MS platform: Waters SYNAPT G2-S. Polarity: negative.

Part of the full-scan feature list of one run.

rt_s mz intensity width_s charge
46 179.056 8.7e4 12 -
46 165.041 1.3e4 32 -
46 161.045 1.3e4 12 -
51 254.981 3.0e4 13 -
51 124.007 2.4e4 17 -
51 175.025 6.7e3 13 -
51 145.062 5.0e3 12 -
51 232.882 3.6e3 17 -
51 119.035 3.6e3 25 -
54 111.009 3.2e5 20 1
54 167.021 1.3e5 12 1
54 216.909 3.2e4 20 -
54 129.019 3.0e4 25 1
54 264.987 1.3e4 12 -
54 125.024 9.6e3 17 -
54 261.026 8.1e3 17 -
54 147.030 7.1e3 20 -
54 205.035 6.6e3 17 -
59 191.019 5.8e5 20 1
59 173.986 3.6e4 12 -
59 310.968 1.9e4 20 1
59 381.028 6.4e3 17 -
59 286.969 6.0e3 16 -
59 130.998 4.4e3 20 -
63 227.997 4.2e4 20 1
63 405.026 3.1e4 17 1
63 332.950 1.0e4 17 -
63 427.009 8.9e3 17 1
63 435.956 6.9e3 17 -
63 420.999 4.1e3 17 -
63 442.982 4.0e3 17 -
63 430.917 3.8e3 16 -
63 524.977 3.7e3 17 -
66 220.976 4.6e3 20 -
66 173.093 3.6e3 24 -
66 387.017 3.5e3 15 -
71 218.997 2.8e4 17 1
71 302.052 1.4e4 13 1
71 240.051 1.3e4 13 -
71 342.044 9.5e3 13 -
71 128.036 7.4e3 20 -
71 440.011 4.1e3 25 -
71 365.134 4.1e3 20 1
71 168.029 3.7e3 32 -
71 249.007 3.6e3 17 -
75 260.024 1.4e5 17 1
75 222.992 5.9e4 17 1
75 282.005 2.6e4 17 -
75 189.040 9.0e3 17 -
75 379.973 5.8e3 20 1
75 180.067 4.7e3 28 -
75 301.056 4.6e3 21 -
75 191.002 4.1e3 17 -
79 263.023 1.8e4 13 1
79 147.030 1.5e4 13 -
79 197.068 1.4e4 13 -
79 214.018 1.3e4 17 -
79 225.063 9.1e3 13 -
79 190.966 5.4e3 17 -
79 343.066 4.6e3 25 -
79 245.114 4.4e3 21 -
83 192.981 2.6e4 17 -
83 197.046 1.5e4 12 -
83 198.041 6.0e3 20 -
83 381.013 5.8e3 17 -
83 137.025 5.3e3 12 -
83 205.035 5.1e3 17 -
83 229.119 5.0e3 25 -
88 188.986 2.0e4 15 -
88 324.071 8.3e3 15 -
88 216.033 3.4e3 32 -
91 232.028 8.6e3 16 -
91 161.046 6.1e3 16 -
91 280.028 4.1e3 16 -
91 142.051 3.7e3 16 -
95 177.023 5.9e4 12 -
95 319.066 3.5e4 12 1
95 188.002 1.9e4 12 1
95 182.045 1.8e4 24 -
95 180.052 1.4e4 15 -
95 138.056 1.1e4 15 -
95 328.044 1.0e4 12 -
95 191.056 7.6e3 15 -
95 147.066 3.6e3 32 -
95 341.048 3.4e3 15 -
99 383.118 1.3e4 17 -
99 219.077 5.4e3 20 -
99 125.024 4.3e3 37 -
103 274.002 2.6e5 17 1
103 181.037 1.2e5 17 -
103 295.984 3.9e4 17 -
103 138.031 7.7e3 21 -
103 230.012 7.1e3 29 -
103 187.109 4.8e3 21 -
108 225.088 1.4e4 17 -
108 246.044 3.3e3 17 -
111 165.042 2.2e5 13 -
111 279.098 5.7e4 25 -
111 161.987 3.2e4 13 -
111 197.045 1.2e4 12 -
111 145.062 8.4e3 16 -
111 270.109 7.1e3 12 -
116 303.071 1.7e5 16 1
116 233.012 9.3e4 29 1
116 227.997 7.1e4 24 1
116 232.975 6.0e4 20 -
116 393.102 4.8e4 12 -
116 377.143 2.2e4 12 1
116 220.976 1.8e4 20 -
116 153.018 1.5e4 12 -
116 263.022 1.4e4 16 1
116 329.084 1.4e4 16 -
116 359.054 1.2e4 17 -
116 191.056 1.1e4 20 -
116 315.070 1.0e4 21 -
116 249.062 9.9e3 29 -
116 328.066 9.3e3 24 -
116 277.001 9.3e3 16 -
116 387.091 3.3e3 21 -
120 206.996 3.9e5 12 -
120 246.991 3.8e5 12 1
120 195.051 3.6e5 17 -
120 324.071 3.5e5 12 -
120 218.996 2.0e5 17 1
120 167.035 1.1e5 17 1
120 343.065 5.8e4 12 -
120 278.069 5.6e4 12 -
120 370.076 2.5e4 17 -
120 357.081 2.0e4 25 1
120 175.024 1.9e4 21 -
120 193.035 1.8e4 17 -
120 249.006 1.2e4 17 1
120 139.040 1.1e4 12 -
120 148.040 9.6e3 17 -
120 332.043 8.4e3 12 -
120 282.988 7.6e3 21 -
120 108.021 6.8e3 21 -
120 124.016 6.8e3 12 -
120 292.085 6.3e3 29 1
120 153.056 6.0e3 41 -
120 160.040 5.6e3 17 -
120 210.076 3.7e3 24 -
120 258.007 3.7e3 17 -
120 183.029 3.4e3 12 -
123 194.045 6.2e5 16 -
123 375.128 2.5e5 16 1
123 261.006 2.1e5 16 1
123 150.056 2.0e5 12 1
123 216.980 1.5e5 16 1
123 258.991 1.2e5 12 1
123 230.996 7.3e4 12 1
123 137.024 2.8e4 21 -
123 284.124 2.7e4 16 -
123 227.103 2.6e4 12 -
123 179.035 2.0e4 29 -
123 259.129 1.9e4 12 -
123 267.096 1.8e4 16 -
123 242.012 1.5e4 16 -
123 363.163 1.4e4 24 1
123 286.037 1.3e4 21 -
123 123.045 1.0e4 16 -
123 340.069 7.7e3 16 -
123 327.071 7.4e3 21 -
123 291.017 7.4e3 21 -
123 277.037 7.2e3 16 -
123 413.106 6.7e3 16 -
123 397.109 6.4e3 29 -
123 128.035 6.4e3 16 -
123 162.022 5.6e3 29 -
123 268.081 5.3e3 24 -
123 324.115 4.5e3 12 -
123 274.038 4.1e3 17 -
123 415.122 3.9e3 33 -
123 246.007 3.4e3 21 -
123 343.101 3.4e3 16 -
123 429.102 3.4e3 24 -
128 204.981 1.1e6 12 -
128 300.017 3.8e5 13 -
128 330.028 2.9e5 12 -
128 303.017 2.0e5 13 -
128 125.024 1.2e5 12 -
128 305.032 1.0e5 13 -
128 121.029 9.2e4 17 -
128 361.149 8.0e4 17 1
128 371.097 6.6e4 13 1
128 144.045 4.3e4 21 1
128 181.050 3.8e4 17 1
128 250.071 2.4e4 12 -
128 247.027 2.2e4 17 -
128 543.132 1.9e4 12 1
128 285.145 1.4e4 12 -
128 252.087 1.3e4 13 -
128 259.027 9.3e3 13 -
128 217.017 8.9e3 13 -
128 301.056 7.5e3 24 -
128 119.050 6.9e3 22 -
128 447.058 6.4e3 21 -
128 222.076 6.1e3 17 -
128 417.174 5.9e3 17 1
128 401.144 5.6e3 17 -
128 289.001 5.5e3 24 -
128 399.091 5.5e3 17 -
128 187.007 4.6e3 29 -
128 234.991 4.3e3 33 -
128 180.066 3.9e3 12 -
132 188.986 2.5e6 24 -
132 109.029 3.6e5 17 -
132 273.007 1.0e5 12 -
132 193.050 2.8e4 17 -
132 317.032 2.5e4 17 -
132 211.060 1.1e4 17 -
132 341.085 9.2e3 21 -
132 304.085 8.0e3 17 -
132 137.060 7.9e3 21 -
132 293.015 5.7e3 29 -
132 134.037 5.0e3 17 -
132 149.060 4.9e3 17 -
132 317.086 3.9e3 17 -
137 275.022 1.6e5 21 1
137 135.045 1.0e4 29 -
140 245.012 1.0e6 17 -
140 203.002 1.9e5 17 -
140 369.027 5.3e4 25 -
140 242.996 3.8e4 12 -
140 165.055 3.1e4 17 -
140 377.144 2.6e4 17 1
140 160.040 2.5e4 17 -
140 294.101 2.3e4 34 -
140 415.159 2.0e4 38 1
140 369.081 1.5e4 25 1
140 159.066 1.3e4 29 -
140 261.087 1.2e4 13 -
140 163.040 7.7e3 29 -
140 383.096 7.1e3 29 -
140 195.066 4.7e3 29 -
140 255.087 3.6e3 38 -
140 355.102 3.5e3 42 -
145 212.003 6.9e6 12 1
145 145.062 2.8e5 12 -
145 132.045 9.3e4 12 -
145 215.001 5.5e4 16 -
145 128.035 6.8e3 21 -
145 161.024 4.2e3 24 -
149 179.054 1.2e5 25 -
149 413.143 1.1e5 12 1
149 383.043 5.5e4 17 1
149 250.072 3.3e4 17 -
149 289.038 2.0e4 17 -
149 322.092 8.2e3 25 -
149 361.112 7.2e3 29 -
149 206.082 6.4e3 34 -
149 217.108 6.3e3 21 -
149 306.101 4.4e3 21 -
149 399.128 3.3e3 66 -
152 287.022 1.1e6 16 -
152 399.164 1.1e5 16 1
152 241.119 1.0e5 12 -
152 401.180 7.9e4 21 1
152 207.066 6.5e4 21 -
152 230.996 5.9e4 16 -
152 367.102 3.7e4 25 1
152 371.133 3.6e4 16 -
152 373.112 2.6e4 24 1
152 151.040 1.8e4 41 -
152 335.133 1.1e4 16 -
152 393.048 1.0e4 16 -
152 357.118 9.6e3 29 1
152 171.066 8.2e3 17 -
152 525.122 7.1e3 21 -
152 246.991 6.4e3 21 -
152 395.095 5.1e3 54 -
152 443.191 3.7e3 33 -
152 197.082 3.4e3 34 -
157 347.170 5.1e4 29 -
157 261.043 3.6e4 17 -
157 259.118 1.9e4 21 -
157 415.032 1.4e4 24 -
157 403.194 1.4e4 17 -
157 379.159 1.2e4 24 -
157 429.210 7.4e3 29 -
157 243.032 7.0e3 21 -
157 150.056 6.7e3 25 -
157 131.037 5.4e3 13 -
157 301.038 5.4e3 17 -
157 167.035 5.2e3 25 -
157 181.087 4.3e3 13 -
157 285.134 4.0e3 29 -
161 370.095 1.6e5 17 -
161 193.035 3.4e4 25 -
161 343.139 2.7e4 17 -
161 427.123 2.4e4 17 1
161 172.098 1.6e4 22 -
161 215.092 1.5e4 17 -
161 257.012 1.4e4 17 -
161 130.087 1.1e4 34 -
161 271.027 7.8e3 21 -
161 449.105 6.4e3 22 -
161 179.071 5.4e3 17 -
161 213.076 4.8e3 25 -
161 379.103 4.8e3 17 -
161 445.206 4.6e3 34 1
161 177.055 4.3e3 25 -
161 439.123 4.0e3 21 -
166 345.155 5.6e5 13 1
166 245.048 5.9e4 17 -
166 201.113 3.4e4 17 -
166 164.072 8.3e3 22 -
166 403.159 8.0e3 34 -
166 127.076 7.9e3 12 -
166 465.196 6.1e3 13 -
166 447.222 4.9e3 22 -
166 349.149 4.7e3 13 -
166 405.175 3.5e3 41 -
169 203.002 4.0e5 20 -
169 350.087 5.9e4 12 -
169 123.045 4.0e4 20 -
169 359.133 1.6e4 17 1
169 157.087 1.4e4 25 -
169 218.997 1.2e4 29 -
169 363.128 1.1e4 12 -
169 199.097 7.9e3 32 -
169 347.133 4.6e3 29 -
169 421.170 4.1e3 24 -
169 385.111 3.9e3 20 -
169 315.017 3.6e3 20 -
174 283.081 1.5e5 20 -
174 427.195 5.6e4 12 1
174 372.110 2.8e4 15 -
174 113.024 2.8e4 32 -
174 245.012 1.4e4 15 -
174 341.123 8.7e3 25 -
174 243.123 7.0e3 57 -
174 165.055 6.0e3 15 -
174 413.053 3.9e3 17 -
174 333.118 3.8e3 32 -
178 187.007 6.0e6 17 1
178 107.050 5.5e5 17 1
178 173.082 6.5e3 24 -
181 495.221 5.3e4 17 -
181 150.056 2.1e4 15 -
186 203.002 1.1e5 13 -
186 273.007 2.7e4 17 -
186 145.062 2.1e4 13 -
186 373.113 1.6e4 17 -
186 123.045 1.5e4 13 -
186 403.196 1.4e4 13 1
186 401.180 1.2e4 29 -
186 217.017 1.1e4 20 -
186 447.221 1.1e4 13 1
186 193.050 8.1e3 29 -
186 227.128 3.9e3 25 -
190 375.128 1.1e5 17 1
190 255.135 5.6e4 17 -
190 401.141 2.4e4 13 -
190 397.110 2.1e4 17 1
190 459.149 9.8e3 17 -
190 165.056 6.2e3 17 -
190 221.079 5.8e3 17 -
190 383.097 4.9e3 24 -
194 185.082 1.1e5 17 -
194 342.100 7.6e4 12 -
194 427.195 3.7e4 17 1
194 206.082 2.0e4 17 -
194 283.027 1.3e4 29 -
194 429.210 1.0e4 32 1
194 199.097 1.0e4 17 -
194 233.012 5.7e3 17 -
194 368.080 5.5e3 12 -
194 443.154 5.3e3 17 -
194 164.071 5.3e3 20 -
194 439.122 4.3e3 17 -
194 241.107 3.8e3 33 -
194 147.046 3.5e3 17 -
198 289.038 5.0e4 17 -
198 359.133 2.0e4 20 1
198 219.123 1.3e4 17 -
198 497.236 1.2e4 20 -
198 349.149 1.1e4 13 -
198 372.110 9.9e3 12 -
198 443.190 8.5e3 17 -
198 239.090 7.4e3 20 -
198 381.117 7.2e3 17 -
198 346.131 5.9e3 17 -
198 357.117 4.2e3 17 -
198 478.169 4.2e3 29 -
198 445.170 4.0e3 20 1
198 162.023 3.9e3 25 -
203 212.002 2.1e4 15 1
203 369.117 1.9e4 15 -
203 267.134 1.7e4 20 1
203 341.123 1.6e4 20 -
203 229.017 6.4e3 20 -
203 259.027 5.7e3 29 -
203 233.043 5.6e3 15 -
203 393.211 3.9e3 17 -
206 439.159 7.9e4 17 1
206 363.164 4.4e4 12 -
206 236.092 3.6e4 33 -
206 441.172 1.1e4 17 -
206 403.159 1.1e4 29 -
